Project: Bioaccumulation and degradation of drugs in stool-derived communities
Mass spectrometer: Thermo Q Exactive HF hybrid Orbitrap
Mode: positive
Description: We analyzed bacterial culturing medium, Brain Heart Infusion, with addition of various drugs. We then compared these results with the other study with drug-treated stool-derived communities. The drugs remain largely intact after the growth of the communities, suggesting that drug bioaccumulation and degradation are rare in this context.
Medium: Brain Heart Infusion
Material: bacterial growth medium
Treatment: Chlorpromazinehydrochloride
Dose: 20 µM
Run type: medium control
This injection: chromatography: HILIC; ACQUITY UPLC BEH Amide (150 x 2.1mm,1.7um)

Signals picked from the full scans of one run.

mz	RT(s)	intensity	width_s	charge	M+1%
152.071	122	4.5e5	2	-	-
453.282	122	4.0e5	2	-	-
241.101	122	3.8e5	5	-	-
620.403	122	3.8e5	2	-	-
148.060	122	3.4e5	6	-	-
216.098	122	2.4e6	5	-	-
327.239	122	7.7e5	3	-	-
166.134	122	7.4e5	5	-	-
531.329	122	6.0e5	2	1	50
644.413	122	5.9e5	3	-	-
240.102	122	4.8e5	2	-	-
251.114	122	4.6e5	3	-	-
137.071	122	4.2e5	3	-	-
417.249	122	3.9e5	6	-	-
118.317	122	3.4e5	2	-	-
199.181	122	3.4e5	12	-	-
228.171	123	1.3e6	3	-	-
540.376	123	9.9e5	3	1	23
332.208	123	7.0e5	2	-	-
259.129	123	5.3e5	4	-	-
228.123	123	4.1e5	3	-	-
322.710	123	3.6e5	2	2	66
496.323	123	9.3e5	3	1	26
303.134	123	8.7e5	2	-	-
348.155	123	6.8e5	3	-	-
126.077	123	6.0e5	2	-	-
244.097	123	4.4e5	2	-	-
98.060	123	4.0e5	2	-	-
378.239	124	3.0e6	3	1	22
249.090	124	1.3e6	3	-	-
445.245	124	1.2e6	5	2	50
401.276	124	9.8e5	3	1	21
233.059	124	5.5e5	5	-	-
363.121	124	4.3e5	3	-	-
98.830	124	3.7e5	4	-	-
225.160	124	3.5e5	3	-	-
385.208	124	3.5e5	5	-	-
194.092	124	4.5e6	2	1	10
131.118	124	1.9e6	4	-	-
498.329	124	1.8e6	2	1	28
232.118	124	1.2e6	4	-	-
300.129	124	8.5e5	2	-	-
158.081	124	6.8e5	5	-	-
228.098	124	6.5e5	2	-	-
324.146	124	6.2e5	2	-	-
392.182	124	5.5e5	2	-	-
101.071	124	5.4e5	8	-	-
678.419	124	5.2e5	3	-	-
435.261	124	4.9e5	2	-	-
684.372	124	4.7e5	2	1	40
301.249	124	3.8e5	2	-	-
140.071	124	3.1e6	2	1	9
211.144	124	2.4e6	3	-	-
268.129	124	2.0e6	3	1	17
174.124	124	1.5e6	3	-	-
155.118	124	1.3e6	2	-	-
151.087	124	1.1e6	3	-	-
213.123	124	1.1e6	3	-	-
415.292	124	8.5e5	5	1	25
359.208	124	8.0e5	2	-	-
154.109	124	6.9e5	2	-	-
157.097	124	4.9e5	3	-	-
126.066	124	4.8e5	2	-	-
240.123	124	4.3e5	3	-	-
252.109	124	3.5e5	2	-	-
635.329	124	3.3e5	2	-	-
171.113	125	3.3e6	2	-	-
113.071	125	1.8e6	2	-	-
210.113	125	1.5e6	3	-	-
239.085	125	1.2e6	3	-	-
282.192	125	1.2e6	2	-	-
270.218	125	9.4e5	2	-	-
238.119	125	8.1e5	3	-	-
532.313	125	7.8e5	3	-	-
106.087	125	6.5e5	3	-	-
273.144	125	6.2e5	2	-	-
172.108	125	5.8e5	3	-	-
243.080	125	4.2e5	3	-	-
366.225	125	3.7e5	2	-	-
126.091	125	3.5e5	2	-	-
314.092	125	4.2e6	2	1	10
377.146	125	2.6e6	2	1	21
273.127	125	2.3e6	3	1	14
319.165	125	1.3e6	4	-	-
172.097	125	1.1e6	3	-	-
414.224	125	8.6e5	2	-	-
143.118	125	8.2e5	3	-	-
150.066	125	5.3e5	2	-	-
708.429	125	5.3e5	3	-	-
309.112	125	4.0e5	3	-	-
742.449	125	3.8e5	2	-	-
388.292	126	1.3e6	4	1	17
337.223	126	7.9e5	3	-	-
288.101	126	3.4e5	2	-	-
415.235	126	3.2e5	3	-	-
176.128	126	1.2e6	2	-	-
159.113	126	1.2e6	2	-	-
252.182	126	1.0e6	2	-	-
147.076	126	8.6e5	1	-	-
447.260	126	8.1e5	7	-	-
247.129	126	6.5e5	5	-	-
511.251	126	4.1e5	2	-	-
132.113	127	4.4e6	2	-	-
485.345	127	3.4e6	3	1	30
215.139	127	1.3e6	2	-	-
199.144	127	1.3e6	4	-	-
739.413	127	1.0e6	2	-	-
226.155	127	8.8e5	2	-	-
301.223	127	6.5e5	2	-	-
218.139	127	6.4e5	3	-	-
280.166	127	6.0e5	4	-	-
154.097	127	5.0e5	2	-	-
355.186	127	4.9e5	6	-	-
459.263	127	4.5e5	5	-	-
205.097	127	4.5e5	3	-	-
230.113	127	4.9e6	3	-	-
269.088	127	4.0e6	3	1	11
231.116	127	2.9e6	8	-	-
564.351	127	2.7e6	2	1	28
503.200	127	2.4e6	2	1	32
256.202	127	1.4e6	2	-	-
213.087	127	1.2e6	3	-	-
234.112	127	1.2e6	2	-	-
449.274	127	8.7e5	3	-	-
207.124	127	8.3e5	3	-	-
214.155	127	5.6e5	2	-	-
154.074	127	4.0e5	3	-	-
215.085	127	3.9e5	2	-	-
465.248	127	3.8e5	2	-	-
407.239	127	3.7e6	3	1	16
110.071	127	2.9e6	2	-	-
562.335	127	2.2e6	2	1	28
443.250	127	1.7e6	2	-	-
282.192	127	1.4e6	2	-	-
576.350	127	1.3e6	2	-	-
673.319	127	1.2e6	3	-	-
271.165	127	1.2e6	2	-	-
82.054	127	1.0e6	2	-	-
134.118	127	5.7e5	3	-	-
69.706	127	5.0e5	3	-	-
293.233	127	4.4e5	2	-	-
267.134	127	4.3e5	3	-	-
217.108	127	3.4e5	5	-	-
238.191	128	3.8e6	2	1	15
150.077	128	1.2e6	2	-	-
649.332	128	1.1e6	4	1	41
233.103	128	9.2e5	2	-	-
287.171	128	9.0e5	2	-	-
790.413	128	9.0e5	6	-	-
350.207	128	8.3e5	3	-	-
69.705	128	7.9e5	3	-	-
89.060	128	7.7e5	14	-	-
305.150	128	6.7e5	2	-	-
387.260	128	6.5e5	1	-	-
261.145	128	6.3e5	7	-	-
482.297	128	6.1e5	2	-	-
327.008	128	5.7e5	24	-	-
249.160	128	5.4e5	5	-	-
560.283	128	5.1e5	2	-	-
665.306	128	5.0e5	3	-	-
394.233	128	4.7e5	4	-	-
156.835	128	4.6e5	3	-	-
685.365	128	4.5e5	2	-	-
726.417	128	4.1e5	2	-	-
226.118	128	3.3e5	4	-	-
156.839	128	3.3e5	3	-	-
357.228	128	4.6e6	2	1	24
140.090	128	3.7e6	3	-	-
195.161	128	3.4e6	2	1	14
169.097	128	2.6e6	3	-	-
67.547	128	7.5e5	3	-	-
271.189	128	7.4e5	2	-	-
386.276	128	7.4e5	5	-	-
314.179	128	7.1e5	3	-	-
694.414	128	7.0e5	2	-	-
196.116	128	6.3e5	6	-	-
185.092	128	5.6e5	3	-	-
137.071	128	5.2e5	3	-	-
67.548	128	4.9e5	3	-	-
98.072	128	4.6e5	2	-	-
304.177	129	4.0e6	2	-	-
324.146	129	3.0e6	2	1	17
83.050	129	2.8e6	2	-	-
344.182	129	1.6e6	3	-	-
207.113	129	8.6e5	5	-	-
273.145	129	7.0e5	3	-	-
544.313	129	6.4e5	2	-	-
364.223	129	5.0e5	2	-	-
224.176	129	2.3e6	3	-	-
297.127	129	2.2e6	3	-	-
528.249	129	1.3e6	3	-	-
118.098	129	8.3e5	2	-	-
680.398	129	7.8e5	3	-	-
754.451	129	6.0e5	2	-	-
102.092	129	5.8e5	4	-	-
396.224	129	5.5e5	2	-	-
117.085	129	4.9e5	2	-	-
176.082	129	4.9e5	2	-	-
294.167	129	1.5e6	2	-	-
214.107	129	7.4e5	3	-	-
